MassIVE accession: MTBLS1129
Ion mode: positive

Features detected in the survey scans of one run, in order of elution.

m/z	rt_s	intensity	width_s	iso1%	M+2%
273.955	291	3.8e3	4	-	-
309.130	291	1.4e4	3	-	-
240.229	291	4.8e3	2	-	-
365.275	292	9.2e3	2	-	-
126.989	292	5.6e3	27	-	-
343.294	292	4.3e3	2	-	-
255.945	292	1.3e4	8	-	-
760.582	292	7.4e3	34	-	-
257.975	293	3.8e3	4	-	-
350.139	294	4.4e3	3	-	-
288.291	294	8.5e3	2	-	-
256.263	294	4.3e3	3	-	-
282.903	294	4.0e3	23	-	-
218.151	294	5.5e3	21	-	-
219.896	294	3.8e3	69	-	-
272.933	295	9.9e3	11	-	-
257.979	295	4.1e3	3	-	-
318.298	296	4.0e3	2	-	-
344.219	298	7.4e3	2	-	-
123.040	298	1.4e4	263	-	-
358.227	298	9.4e3	2	-	-
616.174	299	5.5e3	4	37	-
385.302	299	6.0e3	2	23	-
126.989	299	5.5e3	9	-	-
288.291	299	1.4e4	2	-	-
82.014	299	6.5e3	214	-	-
245.080	299	6.1e3	2	-	-
147.035	299	4.3e3	89	-	-
236.999	300	5.4e3	17	-	-
241.981	301	2.0e4	2	-	-
101.950	301	1.0e4	50	-	-
151.034	301	7.9e3	118	-	-
100.111	301	5.9e3	1	-	-
77.038	301	4.6e3	3	-	-
158.960	301	1.1e4	120	-	-
414.299	301	5.1e3	2	-	-
176.554	301	4.8e3	133	-	-
324.244	301	4.3e3	2	-	-
184.002	301	1.5e4	251	-	-
272.936	301	9.2e3	2	-	-
272.257	302	1.4e4	2	-	-
254.246	302	1.0e4	2	16	-
260.238	302	3.9e3	2	-	-
215.092	302	6.2e3	108	-	-
229.139	304	4.2e3	72	-	-
272.933	305	1.0e4	39	-	-
239.966	305	9.4e3	15	-	-
301.072	305	4.0e3	3	-	-
443.232	305	1.1e4	2	27	-
244.264	306	6.4e3	2	-	-
535.204	306	2.0e4	2	23	104
318.106	306	1.2e4	3	17	49
254.246	308	1.1e4	3	-	-
214.251	309	1.6e4	3	-	-
177.953	309	4.2e3	15	-	-
327.007	309	4.0e3	4	-	-
348.988	310	7.3e3	3	-	-
443.233	310	3.0e4	2	27	-
350.984	310	6.5e3	3	-	-
73.531	310	5.1e3	125	-	-
301.075	310	4.0e3	22	-	-
185.114	311	7.2e3	126	-	-
255.945	311	1.5e4	23	-	-
419.239	311	7.6e3	2	21	-
760.580	311	6.8e3	21	-	-
289.104	311	4.0e3	3	-	-
256.299	312	7.0e3	2	-	-
288.287	312	8.8e3	2	22	-
228.267	313	1.0e4	3	15	-
282.903	313	4.3e3	28	-	-
372.243	314	1.5e4	3	30	-
344.279	314	5.8e3	2	-	-
236.999	315	5.0e3	33	-	-
238.216	316	6.7e3	3	-	-
839.256	317	6.9e3	3	26	-
839.462	317	8.7e3	3	-	-
839.660	317	7.6e3	3	-	-
839.861	317	5.9e3	3	-	-
847.053	317	5.1e3	3	-	-
847.251	317	4.9e3	3	-	-
846.849	317	4.0e3	2	-	-
840.060	317	3.8e3	3	-	-
839.263	317	7.0e3	3	25	-
126.989	319	5.7e3	35	-	-
174.127	319	2.7e4	3	13	-
298.275	319	6.8e3	2	-	-
758.568	320	4.0e3	27	-	-
603.529	320	3.9e3	3	-	-
324.235	321	1.9e4	3	19	6
239.962	321	8.6e3	2	-	-
167.552	322	4.3e3	3	-	-
255.942	324	1.3e4	7	-	-
627.533	324	4.5e3	67	-	-
415.211	324	9.3e3	3	25	-
453.168	324	8.3e3	3	22	13
437.193	325	2.8e4	3	22	-
514.316	325	4.0e3	3	30	-
429.368	326	2.3e4	3	25	-
346.197	326	2.1e4	3	18	-
307.127	327	1.3e4	3	19	-
325.138	327	1.4e4	2	14	-
159.076	327	1.4e4	2	-	-
459.632	327	9.5e3	2	-	-
521.218	327	8.7e3	2	28	-
538.206	327	4.7e3	2	-	-
247.112	327	4.2e3	2	-	-
475.442	327	4.0e3	2	-	-
482.322	327	1.1e4	3	30	-
230.119	327	7.7e3	3	36	-
288.197	328	2.1e4	3	-	-
301.132	328	4.0e3	1	-	-
337.234	329	5.7e3	5	18	-
395.325	329	3.7e3	3	35	-
760.581	329	7.9e3	15	46	-
468.307	330	3.0e4	3	22	-
253.629	330	6.7e3	3	-	-
293.206	330	5.4e3	5	-	-
104.105	330	5.1e3	4	-	-
490.286	330	4.4e3	2	-	-
279.092	330	1.2e4	113	19	-
457.229	330	9.1e3	2	27	-
88.952	331	2.0e4	1	-	-
318.877	331	1.2e4	1	-	-
231.907	331	9.8e3	31	-	-
100.112	331	4.8e3	1	-	-
273.955	331	4.4e3	12	-	-
77.038	331	4.2e3	1	-	-
167.011	331	2.0e4	123	-	-
539.207	331	1.5e4	2	22	-
255.945	331	1.5e4	12	-	-
531.267	332	7.5e3	3	27	-
242.282	332	5.7e3	3	-	-
258.278	332	7.4e3	3	21	-
318.297	333	1.0e4	3	20	-
272.200	333	1.8e4	3	-	-
256.168	333	4.5e3	3	-	-
459.377	333	6.6e3	3	-	-
82.014	334	6.2e3	48	-	-
165.045	334	5.7e3	49	-	-
218.148	334	4.7e3	2	-	-
218.151	335	4.3e3	2	-	-
603.533	335	4.3e3	51	-	-
455.383	335	9.4e3	3	26	-
426.262	336	1.9e4	2	19	-
239.966	336	9.6e3	23	-	-
627.533	336	4.9e3	33	-	-
301.074	336	3.9e3	8	-	-
382.315	337	1.7e4	3	22	-
346.309	337	9.9e3	3	30	-
175.132	337	7.2e3	3	-	-
353.078	337	6.1e3	3	22	-
468.528	337	2.3e4	2	-	-
552.260	337	2.0e4	2	27	6
262.637	337	1.6e4	2	-	-
149.059	337	1.2e4	3	-	-
295.606	337	1.2e4	3	26	-
321.131	337	9.2e3	3	19	-
569.250	337	6.8e3	3	25	-
450.296	337	5.4e3	3	25	-
254.641	337	4.4e3	3	-	-
437.190	337	4.3e3	19	-	-
282.277	338	6.3e3	4	21	-
129.978	338	3.9e3	43	-	-
263.201	339	1.6e4	3	-	-
452.275	339	8.0e3	3	24	-
311.256	340	5.4e3	3	-	-
518.322	340	1.1e4	2	27	-
231.907	340	6.2e3	12	-	-
215.092	340	6.1e3	68	-	-
605.549	341	6.6e3	82	-	-
350.253	341	5.9e3	5	28	-
266.638	341	1.5e4	3	24	-
516.306	341	5.1e3	3	-	-
542.319	341	6.1e3	3	36	-
316.321	342	4.9e3	3	22	-
241.175	342	4.0e3	3	-	-
266.280	343	4.4e3	3	-	-
218.151	343	4.4e3	10	-	-
322.270	343	2.0e4	3	20	-
284.292	343	1.4e4	3	15	-
252.269	343	1.0e4	3	18	-
264.268	343	7.8e3	3	-	-
266.284	343	3.9e3	3	-	-
272.933	344	9.2e3	14	-	-
149.059	344	9.9e3	3	-	-
358.167	346	5.8e3	3	-	-
363.147	346	4.3e3	3	-	-
445.339	346	3.8e3	4	-	-
416.337	346	1.7e4	3	26	-
410.265	346	1.1e4	3	20	13
245.615	346	1.5e4	3	24	-
447.180	346	1.5e4	3	18	-
474.259	346	1.2e4	3	-	-
490.221	346	1.1e4	3	21	-
311.258	346	8.9e3	3	18	-
434.264	346	8.8e3	2	21	-
231.904	346	5.5e3	2	-	-
374.317	347	2.3e4	3	24	-
474.253	347	1.1e4	3	-	-
396.297	347	6.4e3	3	26	-
242.282	347	1.1e4	3	-	-
578.274	348	3.1e4	3	27	7
258.650	348	1.1e4	4	-	-
308.615	348	1.8e4	4	31	-
275.644	348	1.1e4	4	27	-
595.263	348	9.8e3	4	27	-
494.723	348	6.9e3	2	-	-
300.624	348	6.8e3	4	28	-
513.295	348	6.5e3	2	61	-
476.310	348	6.5e3	4	26	-
532.275	348	4.9e3	3	30	-
317.110	348	4.7e3	4	-	-
562.295	348	4.6e3	3	33	20
457.231	348	4.4e3	3	21	-
398.313	348	5.8e3	2	-	-
478.297	349	3.8e3	5	-	-
373.309	349	8.9e3	3	-	-
482.323	349	2.3e4	3	21	-
258.278	349	1.5e4	3	17	-
260.638	349	5.6e3	3	41	-
255.193	350	2.7e4	3	-	-
502.291	350	2.1e4	4	25	16
304.298	350	1.8e4	3	20	-
255.945	350	1.2e4	4	-	-
497.196	350	3.7e3	5	20	-
277.236	350	9.3e3	3	18	-
322.294	351	6.6e3	3	-	-
321.261	351	2.3e4	3	-	-
256.299	351	6.7e3	3	23	-
218.151	351	3.8e3	5	-	-
366.322	352	4.7e3	3	22	-
387.270	352	4.6e3	3	-	-
325.197	352	4.0e3	3	-	-
511.156	352	1.6e4	3	26	5
527.132	352	9.0e3	4	26	15
399.773	352	4.3e3	5	-	-
284.295	352	1.7e4	3	19	-
237.002	352	4.5e3	3	-	-
165.987	352	4.1e3	23	-	-
125.083	352	4.0e3	7	-	-
478.290	353	2.3e4	3	22	7
526.291	353	9.1e3	3	-	-
337.272	353	1.0e4	3	-	-
473.195	353	3.8e3	3	-	-
478.294	353	2.0e4	3	25	8
415.352	353	1.4e4	3	-	-
361.272	354	9.2e3	7	30	-
303.644	354	4.5e3	3	31	-
542.319	354	1.6e4	2	28	-
568.336	354	1.2e4	3	-	-
604.289	354	7.6e3	3	32	-
321.624	354	5.3e3	3	-	-
303.648	354	4.2e3	3	-	-
240.099	354	4.1e3	2	-	-
271.656	355	4.3e3	3	43	-
291.646	355	1.0e4	3	34	-
291.196	355	5.3e3	2	-	-
239.966	356	8.3e3	7	-	-
442.349	356	7.5e3	2	-	-
231.907	356	5.5e3	12	-	-
440.275	356	1.1e4	2	20	-
236.999	356	4.4e3	25	-	-
255.945	356	1.2e4	4	-	-
282.903	356	4.1e3	30	-	-
255.942	357	1.2e4	11	-	-
81.520	357	2.5e4	122	-	-
231.904	357	5.1e3	7	-	-
125.086	357	3.9e3	5	-	-
504.303	357	1.8e4	4	23	5
566.274	357	9.2e3	2	29	-
269.643	357	7.4e3	3	-	-
302.615	357	5.8e3	3	38	-
482.550	357	5.5e3	2	-	-
503.186	358	6.8e3	3	27	-
548.275	358	4.8e3	3	30	-
521.199	358	4.7e3	3	-	-
282.625	358	4.7e3	3	-	-
61.008	358	8.0e3	125	-	-
125.082	358	3.8e3	6	-	-
398.325	359	2.4e4	4	21	22
302.214	359	6.1e3	3	24	-
652.291	359	5.9e3	3	35	-
295.656	359	4.4e3	2	51	-
345.621	359	4.0e3	3	-	-
590.321	359	2.6e4	3	29	5
266.638	359	5.9e3	4	-	-
500.272	360	2.4e4	3	23	-
516.238	360	2.1e4	3	22	-
337.273	360	1.6e4	3	21	-
460.280	360	1.3e4	3	25	-
478.514	360	1.2e4	2	-	-
479.185	360	1.1e4	2	-	-
497.196	360	9.6e3	3	24	-
524.272	360	7.2e3	3	-	-
540.235	360	5.5e3	2	-	-
457.224	360	4.2e3	3	-	-
250.634	360	4.0e3	3	-	-
603.292	360	1.9e4	4	-	-
659.247	360	1.1e4	4	-	-
455.185	360	8.9e3	3	19	-
361.271	360	7.5e3	4	27	-
350.315	360	3.8e3	2	-	-
643.278	360	1.0e4	4	35	34
457.398	360	1.0e4	3	29	-
508.339	360	6.6e3	4	26	-
530.292	360	4.3e3	5	60	-
101.949	361	1.0e4	1	-	-
316.052	361	1.0e4	1	-	-
273.956	361	6.1e3	2	-	-
100.112	361	5.3e3	1	-	-
77.038	361	4.0e3	2	-	-
542.558	361	1.9e4	2	-	-
330.125	361	1.6e4	4	14	-
518.290	361	7.4e3	2	57	-
314.304	361	7.0e3	3	22	-
319.192	361	6.4e3	4	-	-
240.099	361	5.4e3	3	-	-
333.622	361	5.1e3	3	35	-
321.624	361	3.2e4	3	39	-
558.293	361	2.6e4	2	24	8
520.871	361	2.5e4	2	49	-
621.284	361	2.4e4	3	23	-
483.248	361	2.1e4	2	-	-
459.355	361	2.1e4	3	-	-
627.293	361	1.4e4	3	-	-
313.634	361	1.3e4	3	42	-
628.293	361	1.2e4	3	32	-
551.311	361	1.1e4	2	58	-
588.311	361	9.2e3	3	-	-
544.576	361	6.7e3	2	-	-
319.196	361	6.6e3	3	-	-
626.271	361	4.8e3	2	-	-
581.798	361	4.6e3	2	111	-
531.326	361	4.5e3	2	83	-
308.623	361	4.1e3	4	38	-
372.527	361	3.9e3	2	68	-
689.256	361	3.7e3	3	-	-
610.311	361	3.7e3	3	-	-
327.075	362	5.8e3	4	-	-
550.302	362	4.7e3	3	-	-
437.370	362	3.8e3	2	-	-
436.281	362	1.2e4	5	-	-
472.339	363	6.3e3	3	31	-
437.189	364	4.0e3	8	-	-
282.907	364	3.8e3	2	-	-
272.936	364	8.1e3	4	-	-
229.139	364	3.9e3	12	-	-
255.945	364	1.1e4	14	-	-
289.153	364	3.8e3	3	-	-
239.966	365	8.3e3	15	-	-
282.903	365	4.1e3	13	-	-
218.151	365	3.9e3	10	-	-
437.191	365	4.0e3	9	-	-
272.933	366	7.9e3	12	-	-
386.324	366	6.4e3	3	24	-
448.341	366	2.2e4	3	27	-
466.293	366	2.5e4	3	23	-
252.623	366	4.1e3	2	27	-
235.169	367	2.4e4	3	16	-
603.535	367	4.2e3	13	-	-
592.291	367	3.9e3	3	36	-
231.621	367	3.9e3	3	-	-
229.142	367	3.9e3	4	-	-
273.646	368	2.3e4	3	-	-
125.082	368	4.8e3	3	-	-
479.260	368	8.6e3	2	-	-
528.307	368	8.2e3	3	30	-
332.328	368	4.7e3	3	-	-
376.331	368	1.8e4	3	23	-
398.318	368	5.5e3	3	-	-
365.133	368	4.9e3	3	26	-
363.288	368	4.1e3	5	27	-
246.623	369	2.6e4	3	20	-
476.276	369	1.7e4	3	28	-
492.241	369	1.3e4	3	21	-
476.269	369	1.7e4	3	28	-
449.197	369	1.3e4	3	19	-
530.323	369	1.1e4	3	25	-
452.276	369	6.6e3	3	27	-
570.353	369	2.2e4	3	28	-
546.354	369	1.3e4	3	28	-
286.310	369	7.4e3	4	-	-
304.654	369	6.2e3	3	40	-
279.233	370	1.7e4	4	-	-
568.334	370	4.4e3	2	-	-
301.074	370	4.1e3	26	-	-
292.652	370	3.9e3	4	-	-
268.301	370	3.8e3	2	-	-
494.291	370	6.3e3	2	57	-
457.203	370	3.8e3	3	-	-
496.741	370	3.3e4	2	-	-
534.292	370	2.7e4	2	21	10
597.281	370	2.4e4	3	25	5
603.297	370	2.3e4	2	-	-
518.550	370	2.0e4	2	-	-
478.327	370	1.7e4	3	-	-
459.245	370	1.4e4	2	25	-
496.859	370	1.3e4	2	31	-
280.170	370	1.1e4	2	43	-
295.192	370	7.5e3	3	17	-
